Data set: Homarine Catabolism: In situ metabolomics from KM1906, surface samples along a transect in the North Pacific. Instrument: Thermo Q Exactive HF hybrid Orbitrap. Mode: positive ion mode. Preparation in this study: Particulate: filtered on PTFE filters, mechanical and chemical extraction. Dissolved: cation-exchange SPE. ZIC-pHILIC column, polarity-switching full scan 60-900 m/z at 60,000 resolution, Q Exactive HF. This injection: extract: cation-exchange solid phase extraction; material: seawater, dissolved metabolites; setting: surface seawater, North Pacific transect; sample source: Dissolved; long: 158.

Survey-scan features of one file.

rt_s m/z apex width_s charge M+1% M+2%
5 102.128 4.8e6 3 - - -
5 87.092 3.9e6 6 - - -
5 130.086 3.8e6 3 - - -
5 131.118 3.0e6 8 - - -
5 140.107 1.5e6 3 - - -
5 100.051 1.5e6 3 - - -
5 85.077 1.2e6 6 - - -
5 86.061 1.1e6 4 - - -
5 94.066 1.1e6 4 - - -
5 90.092 1.0e6 6 - - -
5 144.138 1.0e6 3 - - -
5 100.076 9.4e5 15 - - -
5 142.123 9.3e5 3 - - -
5 80.050 5.4e5 3 - - -
5 172.097 5.3e5 3 - - -
5 86.097 4.6e5 3 - - -
5 129.102 3.4e5 3 - - -
5 149.023 3.4e5 43 - - -
5 84.081 2.9e5 4 - - -
5 186.149 2.4e5 3 - - -
5 140.143 1.9e5 4 - - -
5 73.078 1.8e5 5 - - -
5 89.072 1.8e5 3 - - -
5 68.050 1.4e5 5 - - -
6 72.081 4.7e7 4 1 4 -
6 128.107 1.1e5 6 - - -
6 227.390 1.0e5 6 - - -
6 124.026 9.0e4 6 - - -
7 128.954 8.8e5 5 - - -
7 89.108 8.6e5 16 - - -
7 133.134 1.1e5 7 - - -
7 93.022 1.1e5 25 - - -
7 112.062 1.0e5 22 - - -
8 383.400 2.2e5 14 - - -
8 367.094 9.8e4 5 - - -
9 324.077 4.1e5 14 - - -
9 339.264 3.8e5 85 1 22 -
9 80.050 3.0e5 16 - - -
10 194.085 3.9e5 51 - - -
10 520.355 2.1e5 19 1 37 -
10 136.022 1.5e5 41 - - -
10 363.088 1.1e5 11 - - -
11 257.153 9.3e4 45 - - -
12 284.197 4.4e5 82 - - -
12 369.135 1.6e5 20 - - -
12 108.081 1.2e5 28 - - -
17 130.159 1.6e5 81 - - -
17 286.117 1.3e5 73 - - -
18 269.035 3.5e5 85 - - -
20 341.103 8.4e5 84 - - -
21 144.982 1.3e5 88 - - -
23 296.046 4.1e6 85 1 4 -
26 125.071 1.8e5 23 - - -
28 98.097 2.7e5 25 - - -
31 84.064 1.3e5 42 - - -
40 114.111 2.5e5 16 - - -
50 70.066 3.9e5 18 - - -
51 125.071 1.9e5 29 - - -
51 112.062 1.7e5 12 - - -
51 100.112 1.6e5 31 - - -
52 100.076 3.2e5 43 - - -
52 265.003 2.0e5 88 - - -
56 85.077 1.2e5 42 - - -
60 114.111 2.3e5 12 - - -
69 125.071 2.2e5 24 - - -
69 114.111 2.1e5 21 - - -
72 124.087 5.9e5 97 - - -
72 81.045 9.6e4 76 - - -
92 432.238 2.6e5 11 1 33 -
92 460.269 2.5e5 11 1 30 -
92 415.211 1.6e5 10 1 33 -
93 264.144 2.4e5 6 - - -
93 101.060 1.1e5 4 - - -
93 177.055 9.4e4 12 - - -
93 223.096 9.0e4 12 - - -
95 236.113 1.2e6 10 1 9 -
95 159.065 4.2e5 10 1 9 -
96 105.034 2.3e5 5 - - -
98 101.060 2.5e5 13 - - -
98 272.970 1.6e5 19 - - -
98 230.175 1.2e5 11 - - -
99 163.075 1.3e6 10 1 10 -
99 239.128 1.0e6 10 1 14 -
99 158.154 4.2e5 10 1 10 -
99 367.094 2.2e5 15 - - -
99 235.154 1.8e5 8 - - -
99 191.164 1.8e5 8 1 12 -
99 272.185 1.4e5 7 - - -
99 181.122 1.4e5 13 - - -
99 98.985 1.1e5 10 - - -
99 195.138 1.0e5 12 1 17 -
100 259.147 1.7e6 16 1 13 5
100 284.185 3.7e5 12 1 14 -
100 183.078 2.7e5 7 - - -
100 167.107 2.3e5 10 - - -
100 252.180 1.6e5 7 - - -
100 202.144 1.6e5 10 - - -
100 300.217 1.4e5 8 - - -
100 192.138 1.4e5 10 - - -
100 238.165 1.2e5 8 - - -
100 255.159 1.0e5 9 - - -
100 221.138 1.0e5 8 - - -
100 280.212 9.5e4 9 - - -
101 199.180 2.8e6 10 1 12 -
101 228.069 5.4e5 13 1 16 -
101 224.186 2.7e5 8 - - -
101 64.016 1.3e5 21 - - -
101 171.102 1.0e5 10 - - -
101 252.217 1.0e5 8 - - -
102 207.159 5.0e5 7 1 11 -
102 234.133 3.1e5 9 - - -
102 273.126 3.0e5 8 1 11 -
102 173.081 1.7e5 8 - - -
102 245.095 1.6e5 11 - - -
102 153.091 1.4e5 9 - - -
103 217.107 7.1e5 8 1 15 -
103 105.034 5.5e5 9 1 11 -
103 119.069 3.1e5 18 - - -
103 169.086 1.8e5 9 - - -
103 95.050 1.8e5 16 - - -
103 112.062 1.6e5 20 - - -
103 262.165 1.2e5 10 - - -
103 170.027 1.1e5 13 - - -
103 188.128 1.1e5 10 - - -
104 163.133 2.1e7 6 1 9 -
104 180.159 6.9e6 6 1 9 -
104 149.060 2.5e6 8 1 10 -
104 107.071 1.8e6 6 1 5 -
104 211.096 1.2e6 7 1 9 -
104 251.185 8.5e5 8 1 15 -
104 89.060 7.6e5 6 - - -
104 234.077 3.2e5 115 - - -
104 144.138 3.0e5 7 - - -
104 228.123 2.2e5 8 - - -
104 130.159 1.7e5 69 - - -
104 296.243 1.0e5 7 - - -
104 200.128 1.0e5 10 - - -
104 233.078 1.0e5 6 - - -
104 83.061 3.5e6 682 1 5 -
104 208.191 6.8e5 6 1 11 -
104 130.086 5.0e5 6 - - -
104 87.092 4.3e5 12 - - -
104 256.154 3.6e5 10 1 19 -
104 70.066 3.5e5 58 1 8 -
104 101.096 1.7e5 7 - - -
104 191.128 1.7e5 17 - - -
104 95.024 1.6e5 195 - - -
104 100.112 1.5e5 218 - - -
104 94.066 1.5e5 30 - - -
104 148.097 1.1e5 7 - - -
104 130.123 1.0e5 4 - - -
104 230.139 1.0e5 17 - - -
105 169.122 1.6e5 14 - - -
105 115.076 1.1e5 11 - - -
106 171.149 1.3e7 9 1 9 -
106 124.087 6.3e5 6 - - -
106 180.102 4.0e5 12 - - -
106 275.142 3.8e5 7 1 15 -
106 204.102 3.5e5 8 1 17 -
106 230.084 3.0e5 8 1 14 -
106 75.100 2.6e5 234 - - -
106 213.160 2.5e5 8 - - -
106 208.154 2.2e5 6 - - -
106 212.074 2.2e5 11 - - -
106 246.170 2.1e5 9 - - -
106 210.058 1.9e5 11 - - -
106 241.227 1.7e5 8 - - -
106 109.101 1.6e5 19 - - -
106 155.107 1.6e5 10 - - -
106 237.169 1.2e5 8 - - -
106 168.138 1.2e5 16 - - -
107 196.170 1.2e7 11 1 13 -
107 198.185 4.9e6 12 1 12 1
107 149.117 5.0e5 6 1 10 17
107 73.065 3.8e5 7 - - -
107 183.102 2.6e5 10 - - -
107 218.139 1.6e5 9 - - -
107 91.055 1.4e5 33 - - -
107 166.144 1.3e5 6 - - -
107 123.117 1.2e5 18 - - -
107 89.071 1.2e5 10 - - -
107 97.065 1.2e5 15 - - -
107 179.128 1.1e5 6 - - -
107 107.086 1.1e5 32 - - -
107 146.117 1.0e5 8 - - -
107 172.146 9.8e4 9 - - -
107 274.201 9.1e4 17 - - -
109 114.111 2.0e5 86 - - -
110 194.154 1.3e6 10 1 12 -
110 156.138 4.3e5 10 1 9 -
110 172.133 1.5e5 24 - - -
110 379.332 1.3e5 7 1 28 -
110 432.280 1.1e5 11 - - -
111 184.169 5.1e7 11 1 12 1
111 193.143 1.2e6 7 1 11 -
111 210.170 6.0e5 6 1 9 22
111 124.087 5.7e5 5 - - -
111 367.332 4.7e5 8 1 23 -
111 225.196 4.5e5 17 1 16 -
111 179.064 3.5e5 10 - - -
111 229.227 3.0e5 10 1 16 -
111 238.201 2.4e5 6 1 16 -
111 102.092 1.8e5 30 - - -
111 136.076 1.7e5 7 - - -
111 117.091 1.6e5 11 - - -
111 196.118 1.5e5 5 - - -
111 229.191 1.0e5 9 - - -
111 141.091 1.0e5 10 - - -
112 142.123 6.3e5 9 1 11 -
112 388.254 2.3e5 8 1 25 -
112 139.075 1.0e5 10 - - -
113 135.102 7.7e5 6 1 7 -
113 128.954 1.4e5 18 - - -
113 184.133 2.6e5 10 - - -
113 165.112 2.5e5 6 - - -
113 152.128 1.8e5 7 - - -
113 182.139 1.7e5 5 - - -
113 134.090 1.2e5 10 - - -
113 159.113 1.2e5 7 - - -
113 139.112 9.9e4 12 - - -
113 152.107 9.8e4 13 - - -
114 115.123 5.7e5 206 - - -
114 198.149 2.0e5 14 - - -
114 162.091 1.3e5 13 - - -
114 347.243 1.2e5 10 - - -
115 111.092 8.8e5 321 - - -
115 344.228 2.8e5 8 1 18 -
115 324.077 1.3e5 28 - - -
115 128.107 1.2e5 19 - - -
115 156.081 1.1e5 9 - - -
115 158.137 9.4e4 14 - - -
116 87.092 3.9e5 17 - - -
117 166.086 2.0e6 7 1 9 -
118 300.201 2.5e5 7 1 15 -
118 226.180 2.3e5 9 1 15 -
118 244.191 2.0e5 8 1 16 -
118 179.128 1.5e5 6 - - -
118 289.248 1.3e5 8 - - -
118 220.097 1.1e5 7 - - -
118 154.086 1.1e5 10 - - -
118 283.175 1.1e5 7 - - -
119 143.107 1.9e5 7 - - -
119 126.091 1.5e5 8 - - -
119 196.155 1.0e5 6 - - -
120 130.065 9.2e4 8 - - -
120 125.096 8.9e4 13 - - -
121 190.050 3.4e5 6 1 12 -
122 167.107 3.4e5 10 1 12 -
122 248.186 2.3e5 9 1 10 -
122 185.117 1.7e5 11 1 14 -
122 148.076 1.4e5 8 - - -
122 157.076 1.1e5 11 - - -
122 151.091 1.1e5 8 - - -
123 239.149 4.1e5 6 1 11 -
123 256.175 1.9e5 6 1 13 -
123 250.086 1.1e5 9 1 20 -
123 100.076 1.8e6 7 1 6 -
123 138.091 3.7e5 12 1 8 -
124 289.122 1.4e5 6 - - -
124 302.196 1.2e5 8 - - -
125 70.066 3.3e5 8 - - -
125 117.091 1.6e5 7 - - -
125 117.102 1.2e5 7 - - -
126 152.128 5.0e5 7 1 7 -
126 135.102 3.4e5 7 - - -
126 536.209 2.2e5 5 1 29 -
126 219.057 1.4e5 6 1 22 -
126 291.137 1.1e5 6 - - -
127 114.092 2.4e7 6 1 6 -
127 96.081 6.2e5 215 - - -
127 132.102 5.3e5 252 - - -
127 520.355 1.2e5 7 - - -
127 268.061 1.0e5 10 - - -
127 211.144 9.6e4 7 - - -
128 195.123 1.7e6 6 1 9 -
128 212.149 3.3e5 6 1 5 -
128 103.087 1.9e5 6 - - -
128 155.118 1.9e5 7 - - -
128 244.985 9.2e4 9 - - -
129 124.076 2.3e5 12 - - -
131 135.097 4.7e5 7 1 17 -
132 239.081 1.7e5 10 1 19 -
132 131.060 1.6e5 7 - - -
132 200.164 1.3e5 9 - - -
132 182.154 1.2e5 8 - - -
132 154.050 1.1e5 7 - - -
133 202.180 4.4e5 7 1 11 -
133 224.071 2.3e5 8 1 18 -
134 146.060 7.0e5 6 1 8 -
134 227.175 5.6e5 6 1 13 -
134 198.055 1.6e5 6 - - -
134 155.107 1.4e5 5 - - -
135 200.071 9.7e5 4 1 11 -
135 110.060 5.2e5 6 1 6 -
135 214.050 5.1e5 4 - - -
135 225.968 3.6e5 6 1 12 -
135 223.971 3.3e5 6 - - -
135 226.050 2.8e5 5 - - -
135 130.086 2.7e5 5 - - -
135 89.060 2.1e5 5 - - -
135 190.050 1.9e5 4 - - -
135 116.017 1.9e5 4 - - -
135 98.060 1.9e5 4 - - -
135 198.149 1.7e5 4 - - -
135 95.086 1.5e5 5 - - -
135 187.144 1.5e5 4 - - -
135 169.086 1.2e5 5 - - -
135 225.066 1.0e5 5 - - -
135 216.159 1.0e5 5 - - -
135 171.055 1.0e5 6 - - -
135 188.128 9.4e4 9 - - -
136 174.055 1.4e7 4 1 10 -
136 247.167 4.7e6 5 1 14 -
136 151.096 2.7e6 4 1 6 -
136 124.087 2.4e6 5 1 6 -
136 88.040 1.7e6 4 - - -
136 168.123 1.7e6 4 1 7 10
136 150.076 1.4e6 4 1 6 23
136 239.139 1.3e6 5 1 12 -
136 284.197 8.5e5 5 1 10 -
136 188.071 3.4e5 5 - - -
136 201.066 3.2e5 4 - - -
136 195.134 2.5e5 4 - - -
136 158.118 2.1e5 9 - - -
136 196.154 1.6e5 4 - - -
136 197.071 1.6e5 23 - - -
136 144.102 1.5e5 7 - - -
136 184.133 1.3e5 5 - - -
136 232.154 1.3e5 5 - - -
136 261.121 1.2e5 4 - - -
136 156.102 1.2e5 10 - - -
136 189.066 1.2e5 6 - - -
136 206.140 1.2e5 5 - - -
136 217.107 1.2e5 5 - - -
136 186.112 1.1e5 5 - - -
136 202.144 1.0e5 4 - - -
136 280.175 9.9e4 3 - - -
136 248.164 9.3e4 5 - - -
136 204.123 9.1e4 5 - - -
136 230.248 9.1e4 19 - - -
137 140.034 1.1e6 9 1 7 -
137 122.024 2.0e5 8 - - -
138 87.092 4.1e5 166 - - -
139 119.061 1.6e5 10 - - -
140 125.071 4.2e5 16 1 6 -
140 225.207 1.3e5 44 - - -
141 86.061 2.1e5 12 - - -
142 96.045 1.8e5 5 - - -
143 314.185 1.9e5 28 - - -
143 359.243 1.4e5 25 - - -
144 89.108 2.5e5 43 - - -
145 62.061 3.4e5 27 - - -
145 128.954 2.5e5 41 - - -
145 141.113 1.0e5 101 - - -
147 72.081 8.0e5 187 - - -
148 96.045 5.0e5 8 - - -
148 70.066 4.1e5 189 - - -
148 112.062 2.3e5 13 - - -
148 86.061 1.8e5 116 - - -
149 89.071 2.7e5 17 - - -
150 147.055 6.9e5 35 - - -
150 144.982 5.7e5 19 - - -
150 146.980 2.6e5 19 - - -
150 173.071 1.0e5 38 - - -
153 100.076 2.7e5 6 - - -
154 146.060 2.0e5 21 - - -
155 138.055 1.5e5 64 - - -
158 62.061 3.0e5 8 - - -
158 116.107 2.6e5 9 - - -
159 100.076 2.4e5 53 - - -
165 96.045 1.5e6 21 1 6 -
165 97.040 6.2e5 18 - - -
169 119.069 1.4e5 20 - - -
172 120.056 1.4e5 39 - - -
172 184.181 9.2e4 402 - - -
173 89.108 1.9e5 26 - - -
178 116.107 2.7e5 40 - - -
179 175.039 1.8e5 26 - - -
187 130.159 1.5e5 34 1 12 -
193 119.069 1.4e5 24 - - -
198 122.024 1.1e5 19 - - -
202 296.046 2.9e6 357 - - -
202 341.103 5.2e5 307 - - -
202 269.035 2.8e5 328 - - -
202 131.118 2.6e5 63 - - -
203 140.034 1.8e5 20 - - -
203 89.108 1.8e5 16 - - -
209 116.107 2.6e5 11 - - -
212 112.062 1.0e5 17 - - -
215 116.107 2.5e5 5 - - -
215 125.071 2.0e5 34 - - -
216 75.056 1.2e5 29 - - -
220 89.108 1.8e5 24 - - -
223 116.071 4.9e5 26 - - -
227 110.060 1.0e5 33 - - -
229 124.039 6.2e6 34 1 7 -
232 125.071 2.0e5 12 - - -
232 97.040 1.7e5 25 - - -
236 118.123 9.0e4 41 - - -
239 125.071 1.9e5 25 - - -
